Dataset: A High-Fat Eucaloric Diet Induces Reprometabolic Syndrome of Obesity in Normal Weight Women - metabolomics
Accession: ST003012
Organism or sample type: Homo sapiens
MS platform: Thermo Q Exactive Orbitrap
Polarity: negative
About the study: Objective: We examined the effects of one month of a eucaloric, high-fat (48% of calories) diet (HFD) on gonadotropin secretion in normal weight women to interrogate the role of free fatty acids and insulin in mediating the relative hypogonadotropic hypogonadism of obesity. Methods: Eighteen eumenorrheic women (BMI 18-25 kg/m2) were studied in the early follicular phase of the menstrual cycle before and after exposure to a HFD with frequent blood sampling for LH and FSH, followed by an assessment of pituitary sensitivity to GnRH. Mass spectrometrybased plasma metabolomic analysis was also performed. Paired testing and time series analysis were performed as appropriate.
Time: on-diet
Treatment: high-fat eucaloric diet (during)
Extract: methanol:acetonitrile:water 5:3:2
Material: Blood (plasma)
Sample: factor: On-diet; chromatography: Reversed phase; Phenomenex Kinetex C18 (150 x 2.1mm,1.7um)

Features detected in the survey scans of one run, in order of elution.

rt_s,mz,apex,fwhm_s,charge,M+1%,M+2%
31,444.970,2.1e5,2,-,-,-
31,663.062,1.9e5,3,-,-,-
31,563.116,1.3e5,2,-,-,-
31,176.495,9.1e4,4,-,-,-
31,361.020,9.0e4,3,-,-,-
31,73.230,6.7e4,2,-,-,-
31,72.771,3.5e5,3,-,-,-
31,231.062,3.3e5,3,-,-,-
31,330.095,3.0e5,3,-,-,-
31,273.073,2.9e5,2,-,-,-
31,353.996,2.9e5,5,-,-,-
31,207.014,2.3e5,4,-,-,-
31,194.927,2.3e5,2,-,-,-
31,229.083,1.9e5,2,-,-,-
31,757.042,1.9e5,3,-,-,-
31,217.083,1.9e5,5,-,-,-
31,268.055,1.8e5,1,-,-,-
31,391.009,1.7e5,3,-,-,-
31,263.010,1.7e5,3,-,-,-
31,352.015,1.7e5,3,-,-,-
31,351.977,1.6e5,4,-,-,-
31,169.977,1.6e5,3,-,-,-
31,662.065,1.5e5,2,-,-,-
31,155.045,1.4e5,7,-,-,-
31,545.105,1.1e5,4,-,-,-
31,129.066,9.2e4,1,-,-,-
31,973.129,7.4e4,1,-,-,-
31,117.018,2.7e5,4,-,-,-
31,402.954,2.2e5,2,-,-,-
31,404.952,9.5e4,4,-,-,-
31,420.927,8.3e4,3,-,-,-
31,430.988,8.3e4,2,-,-,-
32,168.835,2.4e5,3,-,-,-
32,411.031,2.1e5,2,-,-,-
32,378.019,1.8e5,2,-,-,-
32,172.829,1.6e5,2,-,-,-
32,710.010,1.2e5,2,-,-,-
32,161.012,1.2e5,5,-,-,-
32,386.989,9.1e4,4,-,-,-
32,194.936,8.5e4,2,-,-,-
32,163.024,6.9e4,3,-,-,-
32,174.828,4.6e4,2,-,-,-
32,444.982,2.9e5,3,-,-,-
32,148.863,2.8e5,3,-,-,-
32,206.869,2.6e5,2,-,-,-
32,194.946,1.8e5,3,-,-,-
32,446.977,1.7e5,1,-,-,-
32,772.009,1.5e5,3,-,-,-
32,176.935,1.0e5,3,-,-,-
32,149.011,9.2e4,4,-,-,-
32,351.012,3.1e5,4,-,-,-
32,208.867,1.6e5,2,-,-,-
32,190.038,7.4e4,3,-,-,-
33,174.946,1.6e5,3,-,-,-
33,200.973,1.5e5,4,-,-,-
33,140.045,1.4e5,6,-,-,-
33,370.980,6.2e4,3,-,-,-
33,462.991,2.7e5,2,-,-,-
33,354.986,2.6e5,2,-,-,-
33,355.985,2.3e5,2,-,-,-
33,368.985,1.7e5,5,-,-,-
33,382.486,1.5e5,2,-,-,-
33,461.992,1.5e5,2,-,-,-
33,159.844,1.5e5,2,-,-,-
33,407.990,1.5e5,2,-,-,-
33,340.001,1.4e5,5,-,-,-
33,161.841,1.4e5,3,-,-,-
33,180.859,1.3e5,3,-,-,-
33,138.030,1.1e5,6,-,-,-
33,208.934,1.0e5,3,-,-,-
33,360.994,9.0e4,3,-,-,-
33,786.975,8.1e4,3,-,-,-
33,149.044,7.8e4,4,-,-,-
33,727.979,7.3e4,5,-,-,-
33,436.488,6.8e4,2,-,-,-
33,188.023,6.2e4,2,-,-,-
33,170.056,4.9e4,4,-,-,-
33,176.022,4.8e4,3,-,-,-
33,182.056,4.2e4,4,-,-,-
33,85.999,3.5e5,4,-,-,-
33,356.983,3.2e5,2,-,-,-
33,123.948,3.0e5,3,-,-,-
33,300.005,2.9e5,3,-,-,-
33,342.987,2.9e5,4,-,-,-
33,328.485,2.1e5,2,-,-,-
33,299.986,2.1e5,3,-,-,-
33,330.482,2.1e5,2,-,-,-
33,409.986,1.7e5,2,1,39,100
33,305.977,1.7e5,2,-,-,-
33,464.986,1.7e5,2,-,-,-
33,252.974,1.6e5,2,-,-,-
33,460.993,1.6e5,2,-,-,-
33,152.046,1.5e5,8,-,-,-
33,479.946,1.5e5,3,-,-,-
33,688.998,1.4e5,4,-,-,-
33,124.990,1.4e5,4,-,-,-
33,331.481,1.3e5,2,-,-,-
33,353.987,1.2e5,1,-,-,-
33,463.988,1.2e5,2,-,-,-
33,357.982,1.2e5,2,-,-,-
33,383.485,1.2e5,2,-,-,-
33,177.859,1.2e5,3,-,-,-
33,358.980,1.2e5,2,-,-,-
33,224.007,1.1e5,3,-,-,-
33,441.972,1.1e5,3,-,-,-
33,417.946,1.0e5,1,-,-,-
33,178.858,1.0e5,3,-,-,-
33,156.983,9.9e4,3,-,-,-
33,488.493,9.2e4,2,-,-,-
33,408.988,9.0e4,2,-,-,-
33,517.989,8.8e4,3,-,-,-
33,98.973,8.6e4,5,-,-,-
33,193.035,8.3e4,2,-,-,-
33,422.479,7.8e4,2,-,-,-
33,395.967,7.1e4,3,-,-,-
33,357.995,6.8e4,3,-,-,-
33,421.481,6.5e4,2,-,-,-
33,110.916,5.9e4,2,-,-,-
33,447.983,5.8e4,2,-,-,-
34,147.029,3.6e5,4,-,-,-
34,250.976,3.4e5,3,-,-,-
34,246.982,3.4e5,3,-,-,-
34,125.945,2.9e5,3,-,-,-
34,377.956,2.7e5,3,-,-,-
34,329.483,2.7e5,2,-,-,-
34,256.016,2.2e5,3,-,-,-
34,432.975,2.2e5,3,-,-,-
34,209.030,2.1e5,5,-,-,-
34,108.918,2.1e5,2,-,-,-
34,185.949,1.9e5,4,-,-,-
34,74.939,1.6e5,3,-,-,-
34,106.921,1.6e5,3,-,-,-
34,415.949,1.6e5,2,-,-,-
34,327.486,1.4e5,2,-,-,-
34,131.001,1.4e5,5,-,-,-
34,91.965,1.2e5,3,-,-,-
34,116.003,1.1e5,2,-,-,-
34,201.802,1.0e5,2,-,-,-
34,434.972,9.5e4,2,-,-,-
34,375.985,8.7e4,5,-,-,-
34,118.000,8.7e4,3,-,-,-
34,190.892,8.5e4,2,-,-,-
34,381.487,7.1e4,2,-,-,-
34,176.858,6.5e4,3,-,-,-
34,106.013,6.1e4,3,-,-,-
34,210.931,6.1e4,3,-,-,-
34,466.984,6.0e4,2,-,-,-
34,293.993,5.5e4,4,-,-,-
34,80.024,4.8e4,4,-,-,-
34,157.862,3.5e5,3,-,-,-
34,724.975,2.5e5,3,1,25,26
34,182.031,2.5e5,2,-,-,-
34,195.050,2.4e5,3,-,-,-
34,160.061,2.1e5,3,-,-,-
34,290.993,1.6e5,6,-,-,-
34,369.983,1.4e5,4,-,-,-
34,227.984,1.4e5,5,-,-,-
34,156.924,1.4e5,4,-,-,-
34,286.026,1.3e5,2,-,-,-
34,200.931,1.2e5,2,-,-,-
34,760.951,1.2e5,3,-,-,-
34,198.934,9.6e4,3,-,-,-
34,487.976,9.5e4,2,-,-,-
34,174.860,9.4e4,3,-,-,-
34,485.979,8.9e4,2,-,-,-
34,168.832,8.4e4,3,-,-,-
34,192.889,8.1e4,2,-,-,-
34,139.016,8.1e4,1,-,-,-
34,693.005,7.9e4,5,-,-,-
34,222.010,7.9e4,2,-,-,-
34,173.842,7.8e4,1,-,-,-
34,169.006,7.8e4,2,-,-,-
34,762.949,7.5e4,3,-,-,-
34,189.040,6.6e4,2,-,-,-
34,295.005,5.5e4,2,-,-,-
34,728.980,4.7e4,3,-,-,-
34,176.836,2.3e5,2,-,-,-
34,130.050,1.7e5,3,-,-,-
34,335.982,8.5e4,3,-,-,-
34,284.993,7.3e4,3,-,-,-
34,366.985,7.2e4,2,-,-,-
34,140.009,5.8e4,2,-,-,-
35,204.994,3.3e5,1,-,-,-
35,199.010,3.1e5,1,-,-,-
35,111.019,2.7e5,10,-,-,-
35,203.103,2.6e5,2,-,-,-
35,206.031,2.6e5,2,-,-,-
35,548.000,2.4e5,1,-,-,-
35,112.998,2.4e5,2,-,-,-
35,156.865,2.0e5,3,-,-,-
35,124.014,1.9e5,2,-,-,-
35,151.873,1.7e5,2,-,-,-
35,181.000,1.4e5,2,-,-,-
35,129.029,1.4e5,5,-,-,-
35,96.019,1.2e5,3,-,-,-
35,463.954,1.0e5,3,-,-,-
35,123.019,9.8e4,10,-,-,-
35,112.014,9.8e4,2,-,-,-
35,710.980,7.0e4,2,-,-,-
35,166.061,6.8e4,5,-,-,-
35,158.938,5.9e4,2,-,-,-
35,150.886,5.9e4,1,-,-,-
35,152.001,4.7e4,2,-,-,-
35,255.233,4.6e4,3,-,-,-
35,91.002,3.2e5,3,-,-,-
35,266.947,3.1e5,2,-,-,-
35,95.024,2.9e5,8,-,-,-
35,122.035,2.8e5,6,-,-,-
35,84.008,2.8e5,6,-,-,-
35,137.873,2.7e5,1,-,-,-
35,107.024,2.7e5,5,-,-,-
35,139.870,2.2e5,1,-,-,-
35,102.018,2.1e5,6,-,-,-
35,108.019,2.0e5,6,-,-,-
35,226.976,1.7e5,6,-,-,-
35,134.035,1.6e5,7,-,-,-
35,96.008,1.5e5,11,-,-,-
35,100.003,1.5e5,4,-,-,-
35,217.003,1.3e5,2,-,-,-
35,165.040,1.3e5,4,-,-,-
35,169.863,1.2e5,2,-,-,-
35,65.013,1.2e5,2,-,-,-
35,264.998,1.2e5,1,-,-,-
35,139.001,1.1e5,1,-,-,-
35,126.030,9.2e4,5,-,-,-
35,97.003,8.1e4,7,-,-,-
35,139.025,8.1e4,2,-,-,-
35,152.883,7.6e4,2,-,-,-
35,215.936,7.2e4,1,-,-,-
35,459.913,6.7e4,1,-,-,-
35,264.989,6.3e4,1,-,-,-
35,441.925,5.5e4,2,-,-,-
35,111.055,5.2e4,2,-,-,-
35,65.997,5.2e4,4,-,-,-
35,120.019,4.6e4,6,-,-,-
35,84.019,4.4e4,2,-,-,-
35,221.121,4.3e4,2,-,-,-
35,104.024,4.2e4,2,-,-,-
35,76.003,4.1e4,3,-,-,-
35,114.030,3.9e4,2,-,-,-
35,69.008,3.3e5,4,-,-,-
35,150.889,3.3e5,2,-,-,-
35,125.034,3.1e5,6,-,-,-
35,127.000,2.8e5,2,-,-,-
35,73.028,2.5e5,3,-,-,-
35,98.965,2.4e5,2,-,-,-
35,201.025,2.3e5,2,-,-,-
35,99.924,2.2e5,2,-,-,-
35,187.009,1.8e5,2,-,-,-
35,234.976,1.7e5,1,-,-,-
35,260.024,1.5e5,1,-,-,-
35,148.051,1.4e5,7,-,-,-
35,118.898,1.3e5,1,-,-,-
35,165.004,1.3e5,1,-,-,-
35,90.018,1.3e5,3,-,-,-
35,142.050,1.3e5,2,-,-,-
35,172.946,1.2e5,2,-,-,-
35,152.886,1.2e5,1,-,-,-
35,257.984,1.2e5,1,-,-,-
35,198.028,1.1e5,1,-,-,-
35,121.039,1.1e5,3,-,-,-
35,143.045,1.1e5,9,-,-,-
35,110.023,1.0e5,3,-,-,-
35,88.003,1.0e5,8,-,-,-
35,235.974,1.0e5,1,-,-,-
35,138.889,9.8e4,2,-,-,-
35,185.962,8.6e4,1,-,-,-
35,120.055,7.3e4,2,-,-,-
35,127.014,7.3e4,2,-,-,-
35,73.969,7.2e4,1,-,-,-
35,213.880,7.1e4,3,-,-,-
35,220.960,7.0e4,1,-,-,-
35,236.971,6.8e4,1,-,-,-
35,118.040,6.8e4,3,-,-,-
35,150.066,6.8e4,3,-,-,-
35,443.920,6.3e4,3,-,-,-
35,189.988,6.2e4,2,-,-,-
35,132.056,6.0e4,3,-,-,-
35,126.018,5.7e4,2,-,-,-
35,127.039,5.6e4,3,-,-,-
35,215.877,3.9e4,2,-,-,-
36,321.966,3.0e5,3,-,-,-
36,112.984,2.5e5,2,-,-,-
36,87.044,2.2e5,3,-,-,-
36,181.036,2.1e5,1,-,-,-
36,162.893,2.0e5,55,-,-,-
36,112.987,1.9e5,1,-,-,-
36,187.097,1.6e5,1,-,-,-
36,160.892,1.5e5,56,-,-,-
36,159.893,1.4e5,56,-,-,-
36,74.960,1.2e5,2,-,-,-
36,323.964,1.1e5,2,-,-,-
36,161.893,8.3e4,55,-,-,-
36,383.988,7.2e4,2,-,-,-
36,318.015,6.9e4,3,-,-,-
36,152.938,6.6e4,2,-,-,-
36,162.966,5.2e4,3,-,-,-
36,151.006,5.2e4,2,-,-,-
36,156.066,4.9e4,4,-,-,-
36,177.967,4.3e4,1,-,-,-
36,255.088,2.9e5,1,-,-,-
36,156.894,1.2e5,57,-,-,-
36,194.045,8.8e4,2,-,-,-
36,84.989,8.5e4,2,-,-,-
37,194.905,2.7e5,2,-,-,-
37,260.999,8.9e4,2,-,-,-
37,195.905,4.2e4,2,-,-,-
37,150.022,9.1e4,2,-,-,-
37,134.972,9.0e4,2,-,-,-
37,244.998,8.8e4,3,-,-,-
37,383.967,7.9e4,4,-,-,-
37,227.997,6.0e4,2,-,-,-
37,154.946,6.0e4,2,-,-,-
37,403.926,3.3e4,2,-,-,-
37,96.983,1.5e4,2,-,-,-
37,121.028,3.3e5,5,-,-,-
37,258.987,2.2e4,1,-,-,-
38,411.004,9.4e4,2,-,-,-
38,181.965,8.4e4,1,-,-,-
38,146.058,2.9e5,2,-,-,-
38,114.018,2.0e5,8,-,-,-
38,213.049,2.0e5,2,-,-,-
38,292.059,1.7e5,1,-,-,-
38,120.011,1.5e5,2,-,-,-
38,243.039,1.5e5,2,-,-,-
38,205.017,1.3e5,2,-,-,-
38,241.999,1.0e5,8,-,-,-
38,79.956,8.4e4,2,-,-,-
38,158.892,8.1e4,57,-,-,-
38,265.021,7.3e4,2,-,-,-
38,249.021,5.6e4,2,-,-,-
38,274.141,5.2e4,2,-,-,-
38,186.038,4.6e4,2,-,-,-
38,168.066,4.3e4,2,-,-,-
38,272.087,4.0e4,2,-,-,-
38,144.029,4.0e4,5,-,-,-
38,230.992,3.7e4,2,-,-,-
38,206.010,3.3e4,1,-,-,-
38,512.046,3.1e4,1,-,-,-
38,117.018,3.6e5,2,-,-,-
38,159.029,3.6e5,2,-,-,-
38,323.110,3.5e5,2,-,-,-
38,223.046,3.4e5,2,-,-,-
38,175.024,3.1e5,2,-,-,-
38,125.023,3.0e5,2,-,-,-
38,130.050,2.7e5,2,-,-,-
38,213.017,2.6e5,2,-,-,-
38,204.981,2.4e5,1,-,-,-
38,269.088,2.3e5,2,-,-,-
38,99.007,1.9e5,2,-,-,-
38,193.035,1.9e5,2,-,-,-
38,141.018,1.4e5,2,-,-,-
38,304.000,1.3e5,8,-,-,-
38,247.023,1.2e5,2,-,-,-
38,299.098,1.2e5,2,-,-,-
38,347.108,1.0e5,2,-,-,-
38,310.115,9.4e4,1,-,-,-
38,222.062,9.0e4,2,-,-,-
38,271.068,8.9e4,2,-,-,-
38,99.044,8.1e4,2,-,-,-
38,300.076,7.0e4,1,-,-,-
38,218.067,6.9e4,2,-,-,-
38,159.077,6.8e4,2,-,-,-
38,355.136,6.6e4,2,-,-,-
38,97.028,6.6e4,2,-,-,-
38,395.097,5.5e4,1,-,-,-
38,163.024,4.5e4,1,-,-,-
38,107.034,4.3e4,2,-,-,-
38,242.052,4.3e4,2,-,-,-
38,156.027,4.2e4,2,-,-,-
38,461.085,4.2e4,1,-,-,-
38,287.086,4.1e4,2,-,-,-
38,253.057,4.0e4,1,-,-,-
38,282.083,3.6e4,1,-,-,-
38,550.047,3.3e4,1,-,-,-
38,284.980,2.9e4,1,-,-,-
38,382.980,2.7e4,9,-,-,-
38,99.027,2.5e4,2,-,-,-
39,466.053,3.6e5,2,1,16,-
39,358.115,1.6e5,1,-,-,-
39,357.104,1.4e5,1,-,-,-
39,381.102,1.1e5,2,-,-,-
39,237.061,1.0e5,2,-,-,-
39,434.107,7.2e4,2,-,-,-
39,296.099,5.4e4,2,-,-,-
39,200.053,4.8e4,3,-,-,-
39,283.104,3.6e4,2,-,-,-
39,296.992,3.1e4,2,-,-,-
39,255.072,2.7e4,2,-,-,-
39,207.051,2.6e4,2,-,-,-
39,170.043,2.4e4,2,-,-,-
39,302.005,2.1e4,2,-,-,-
39,347.014,1.9e4,3,-,-,-
39,95.012,2.1e5,2,-,-,-
39,282.120,1.2e5,1,-,-,-
39,151.060,1.1e5,2,-,-,-
39,307.115,9.6e4,2,-,-,-
39,89.021,9.3e4,3,-,-,-
39,132.065,6.5e4,3,-,-,-
39,261.059,6.5e4,4,-,-,-
